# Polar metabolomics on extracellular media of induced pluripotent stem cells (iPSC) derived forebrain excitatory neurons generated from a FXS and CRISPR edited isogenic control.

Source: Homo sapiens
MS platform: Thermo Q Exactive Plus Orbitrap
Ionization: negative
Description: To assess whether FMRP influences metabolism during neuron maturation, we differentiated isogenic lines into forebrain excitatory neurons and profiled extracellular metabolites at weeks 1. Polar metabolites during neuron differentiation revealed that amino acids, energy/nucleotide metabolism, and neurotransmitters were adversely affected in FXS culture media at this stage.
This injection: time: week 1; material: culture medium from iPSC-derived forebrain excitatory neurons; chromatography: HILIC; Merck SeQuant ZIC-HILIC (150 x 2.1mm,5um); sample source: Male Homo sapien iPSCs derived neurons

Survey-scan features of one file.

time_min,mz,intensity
8.36,98.035,9.1e4
8.36,117.045,9.0e4
8.36,292.059,8.7e4
8.36,251.105,8.4e4
8.36,481.165,8.1e4
8.36,149.035,8.0e4
8.36,257.116,8.0e4
8.36,227.105,7.9e4
8.36,180.077,7.9e4
8.36,144.019,7.9e4
8.36,123.030,7.9e4
8.36,153.030,7.8e4
8.36,380.088,7.8e4
8.36,115.014,7.6e4
8.36,217.072,7.5e4
8.36,212.057,7.5e4
8.36,252.100,7.4e4
8.36,189.041,7.2e4
8.36,97.003,7.1e4
8.36,186.067,6.9e4
8.36,267.100,6.8e4
8.36,218.104,6.5e4
8.36,201.089,6.3e4
8.36,172.070,6.2e4
8.36,190.062,6.0e4
8.36,230.068,5.9e4
8.36,187.098,5.9e4
8.36,95.060,5.9e4
8.36,174.041,5.9e4
8.36,217.084,5.8e4
8.36,126.030,5.7e4
8.36,149.082,5.4e4
8.36,220.084,5.4e4
8.36,197.057,5.3e4
8.36,246.099,5.3e4
8.36,100.003,5.2e4
8.36,215.068,5.1e4
8.36,271.095,5.0e4
8.36,264.100,4.9e4
8.36,238.085,4.9e4
8.36,231.100,4.7e4
8.36,195.067,4.7e4
8.36,356.150,4.7e4
8.36,258.100,4.6e4
8.36,259.095,4.5e4
8.36,137.071,4.3e4
8.36,231.088,4.3e4
8.36,199.098,4.1e4
8.36,249.089,4.1e4
8.36,226.085,4.0e4
8.36,234.100,4.0e4
8.36,252.089,3.8e4
8.36,358.047,3.8e4
8.36,301.059,3.6e4
8.36,283.095,3.6e4
8.36,242.116,3.5e4
8.36,235.074,3.5e4
8.36,256.084,3.5e4
8.36,254.105,3.5e4
8.36,96.044,3.4e4
8.36,256.120,3.4e4
8.36,281.116,3.3e4
8.36,241.121,3.2e4
8.36,298.106,3.2e4
8.37,459.170,8.9e4
8.37,356.051,7.9e4
8.37,370.087,3.9e4
8.39,117.020,2.6e5
8.39,72.992,1.9e5
8.39,123.019,1.4e5
8.39,163.024,1.1e5
8.39,182.046,1.0e5
8.39,172.051,8.5e4
8.39,84.044,7.9e4
8.39,94.040,7.3e4
8.39,232.084,7.2e4
8.39,115.050,7.2e4
8.39,201.019,6.6e4
8.39,126.019,5.8e4
8.39,475.148,5.1e4
8.39,278.116,5.1e4
8.39,126.002,4.9e4
8.39,99.055,4.6e4
8.39,319.027,4.2e4
8.39,248.079,3.3e4
8.39,227.992,2.1e5
8.39,297.009,3.3e4
8.41,113.034,2.2e5
8.41,193.026,6.4e4
8.41,207.088,5.1e4
8.41,180.066,4.2e4
8.44,529.159,1.1e5
8.44,147.055,7.6e4
8.44,366.055,5.1e4
8.44,257.079,4.0e4
8.44,140.071,4.0e4
8.44,207.036,3.9e4
8.44,242.068,3.8e4
8.44,239.069,3.6e4
8.44,168.077,3.4e4
8.44,224.057,3.3e4
8.46,299.097,1.6e5
8.46,509.161,1.2e5
8.46,434.140,4.4e4
8.48,113.034,2.1e5
8.48,162.048,4.7e4
8.51,470.152,8.8e4
8.51,222.098,6.7e4
8.51,96.044,4.2e4
8.51,97.028,3.6e4
8.51,192.077,3.4e4
8.53,608.205,2.3e5
8.53,170.081,4.2e4
8.56,378.089,1.0e5
8.56,153.029,3.9e4
8.56,117.054,3.2e4
8.56,387.115,1.0e5
8.56,579.241,9.2e4
8.56,461.172,6.1e4
8.58,379.083,2.2e5
8.58,125.023,1.1e5
8.58,308.098,7.1e4
8.58,475.168,5.6e4
8.58,212.067,5.1e4
8.58,364.095,3.7e4
8.58,99.044,3.4e4
8.58,293.099,3.3e4
8.59,518.161,6.4e4
8.59,379.056,3.4e4
8.59,502.199,3.4e4
8.60,705.209,4.3e4
8.60,511.215,3.9e4
8.61,363.091,2.3e5
8.61,579.208,4.0e4
8.63,111.008,4.2e4
8.63,201.089,4.2e4
8.63,144.044,3.4e4
8.65,117.020,1.0e5
8.65,137.046,5.7e4
8.65,162.030,5.2e4
8.65,215.068,3.7e4
8.65,385.073,3.6e4
8.65,185.154,3.5e4
8.65,163.050,3.3e4
8.65,123.030,3.3e4
8.65,187.098,3.3e4
8.65,108.032,3.3e4
8.65,164.065,3.3e4
8.68,345.142,6.9e4
8.68,265.084,5.6e4
8.68,153.030,5.2e4
8.68,94.037,3.9e4
8.68,94.040,3.9e4
8.68,122.071,3.8e4
8.68,205.092,3.7e4
8.68,216.036,3.4e4
8.71,468.134,5.9e4
8.73,284.099,7.3e4
8.73,165.074,4.4e4
8.73,258.071,4.1e4
8.75,98.035,5.6e4
8.75,126.018,4.6e4
8.75,144.019,4.1e4
8.75,167.107,3.5e4
8.75,155.045,3.3e4
8.77,157.086,4.6e4
8.77,281.074,3.6e4
8.80,253.042,1.2e5
8.80,315.025,1.1e5
8.80,272.086,1.1e5
8.80,211.097,5.5e4
8.80,374.049,4.9e4
8.80,269.007,4.5e4
8.80,141.066,3.5e4
8.82,72.008,2.6e5
8.82,144.027,1.5e5
8.82,217.063,1.3e5
8.82,108.041,1.0e5
8.82,247.025,7.8e4
8.82,336.090,5.5e4
8.82,253.029,4.6e4
8.82,358.085,4.1e4
8.82,317.020,4.1e4
8.82,220.084,4.0e4
8.82,163.039,3.5e4
8.82,216.067,3.4e4
8.82,352.068,3.2e4
8.85,106.068,6.3e4
8.85,166.009,4.8e4
8.85,315.123,4.3e4
8.85,275.024,3.9e4
8.85,358.072,3.8e4
8.85,380.067,3.2e4
8.87,175.043,2.4e5
8.87,278.001,1.9e5
8.87,232.063,1.4e5
8.87,356.099,1.2e5
8.87,104.031,8.8e4
8.87,159.992,8.1e4
8.87,154.068,7.0e4
8.87,105.031,5.5e4
8.87,156.029,5.1e4
8.87,197.083,4.6e4
8.87,303.069,3.8e4
8.87,77.027,3.5e4
8.87,104.069,3.4e4
8.87,162.055,3.3e4
8.87,285.987,3.5e4
8.89,239.040,2.1e5
8.89,331.114,1.7e5
8.89,264.073,5.3e4
8.92,147.029,1.4e5
8.92,144.014,9.4e4
8.92,135.970,5.6e4
8.92,162.040,4.4e4
8.92,231.981,3.5e4
8.94,245.075,6.8e4
8.94,98.035,5.0e4
8.94,94.040,4.6e4
8.97,117.019,1.3e5
8.97,155.035,1.0e5
8.97,239.105,9.7e4
8.97,241.084,8.7e4
8.97,229.084,8.3e4
8.97,115.029,6.5e4
8.97,185.046,6.3e4
8.97,199.985,5.8e4
8.97,190.061,5.4e4
8.97,160.070,5.3e4
8.97,180.077,5.3e4
8.97,226.109,5.1e4
8.97,217.072,5.0e4
8.97,197.083,4.8e4
8.97,281.116,4.7e4
8.97,218.104,4.7e4
8.97,195.067,4.6e4
8.97,91.049,4.4e4
8.97,90.932,3.7e4
8.97,123.038,3.7e4
8.97,119.034,3.4e4
8.97,250.085,3.3e4
8.99,131.081,1.0e5
8.99,174.088,8.2e4
8.99,96.984,3.4e4
9.02,96.976,1.0e5
9.02,77.968,4.5e4
9.02,154.011,4.4e4
9.02,184.007,4.2e4
9.02,78.958,4.2e4
9.04,104.024,8.5e4
9.04,144.019,5.4e4
9.04,149.035,4.9e4
9.04,79.029,4.8e4
9.04,122.071,4.7e4
9.04,84.019,4.5e4
9.04,227.093,3.6e4
9.04,158.126,3.4e4
9.04,121.059,3.4e4
9.04,141.066,3.2e4
9.06,111.019,2.6e5
9.06,117.020,1.1e5
9.06,162.078,8.3e4
9.06,246.100,5.6e4
9.06,210.019,4.3e4
9.06,76.003,4.1e4
9.06,100.003,3.8e4
9.06,227.105,3.8e4
9.06,215.057,3.7e4
9.06,163.050,3.2e4
9.09,176.043,2.1e5
9.09,122.966,3.9e4
9.09,182.057,3.4e4
9.09,282.009,3.2e4
9.11,192.051,9.5e4
9.11,151.039,4.4e4
9.11,146.965,3.8e4
9.11,163.039,3.5e4
9.14,80.010,3.9e4
9.14,218.104,3.9e4
9.14,117.055,3.8e4
9.16,116.927,1.4e5
9.16,232.083,7.5e4
9.16,216.036,7.2e4
9.16,107.036,6.4e4
9.16,234.035,4.4e4
9.16,173.957,4.4e4
9.16,278.116,3.3e4
9.16,122.071,3.3e4
9.18,162.959,9.6e4
9.18,194.042,3.7e4
9.21,154.946,1.6e5
9.21,274.105,4.6e4
9.21,148.961,4.0e4
9.21,232.925,3.4e4
9.21,151.075,3.4e4
9.21,170.081,3.2e4
9.21,238.870,3.1e4
9.23,190.017,1.3e5
9.23,296.038,9.1e4
9.23,194.905,7.8e4
9.23,316.065,5.9e4
9.23,222.915,4.5e4
9.26,240.871,4.6e4
9.28,147.029,8.2e4
9.28,196.935,3.3e4
9.28,246.930,3.3e4
9.31,117.018,2.1e5
9.31,228.932,4.5e4
9.31,262.908,3.5e4
9.31,174.954,3.3e4
9.33,74.992,1.6e5
9.33,156.942,8.5e4
9.33,77.968,4.5e4
9.33,151.039,4.2e4
9.35,180.957,6.7e4
9.35,140.965,4.7e4
9.38,134.071,1.1e5
9.38,98.035,4.6e4
9.38,76.003,4.5e4
9.38,158.054,4.4e4
9.38,149.035,4.1e4
9.38,123.030,3.9e4
9.38,126.030,3.9e4
9.38,122.071,3.9e4
9.38,115.050,3.3e4
9.40,201.089,4.1e4
9.40,180.077,3.5e4
9.40,92.032,3.3e4
9.40,187.073,3.3e4
9.43,278.013,1.2e5
9.43,260.999,3.9e4
9.45,392.132,1.1e5
9.45,191.057,9.2e4
9.45,370.087,7.9e4
9.45,217.072,5.0e4
9.45,535.152,4.1e4
9.45,146.046,3.9e4
9.45,115.029,3.5e4
9.45,406.903,3.5e4
9.45,186.067,3.2e4
9.48,223.074,6.3e4
9.48,215.068,4.6e4
9.48,219.088,4.2e4
9.48,257.116,4.2e4
9.48,212.057,4.0e4
9.48,108.032,3.8e4
9.48,115.014,3.7e4
9.48,197.082,3.7e4
9.48,218.068,3.7e4
9.48,117.045,3.7e4
9.48,135.038,3.3e4
9.48,227.068,3.3e4
9.48,100.003,3.2e4
9.50,321.094,1.3e5
9.50,145.013,1.1e5
9.50,193.121,4.3e4
9.52,71.012,2.4e5
9.52,247.031,7.5e4
9.52,455.042,4.2e4
9.55,120.011,5.3e4
9.55,268.985,3.7e4
9.57,73.028,2.1e5
9.57,192.948,9.0e4
9.57,141.066,3.3e4
9.60,193.042,2.2e5
9.60,193.120,1.1e5
9.60,193.008,1.1e5
9.60,193.058,8.6e4
9.60,144.019,3.9e4
9.62,74.023,2.8e5
9.62,94.003,7.8e4
9.62,307.151,7.6e4
9.62,296.013,5.8e4
9.62,146.046,4.8e4
9.62,256.031,3.9e4
9.62,115.028,3.3e4
9.62,271.095,3.2e4
9.63,227.105,3.6e4
9.65,103.039,7.5e4
9.65,103.998,6.5e4
9.65,172.070,3.7e4
9.65,108.032,3.6e4
9.65,220.084,3.3e4
9.67,95.013,2.3e5
9.67,99.007,1.3e5
9.67,193.020,1.1e5
9.67,835.094,1.0e5
9.67,212.949,7.3e4
9.67,140.011,6.7e4
9.67,135.944,4.5e4
9.69,292.961,1.3e5
9.69,411.024,1.0e5
9.69,74.992,9.9e4
9.69,637.041,5.1e4
9.69,211.046,4.9e4
9.69,638.040,4.6e4
9.69,413.075,3.5e4
9.69,177.028,3.4e4
9.69,200.173,3.2e4
9.69,136.039,3.2e4
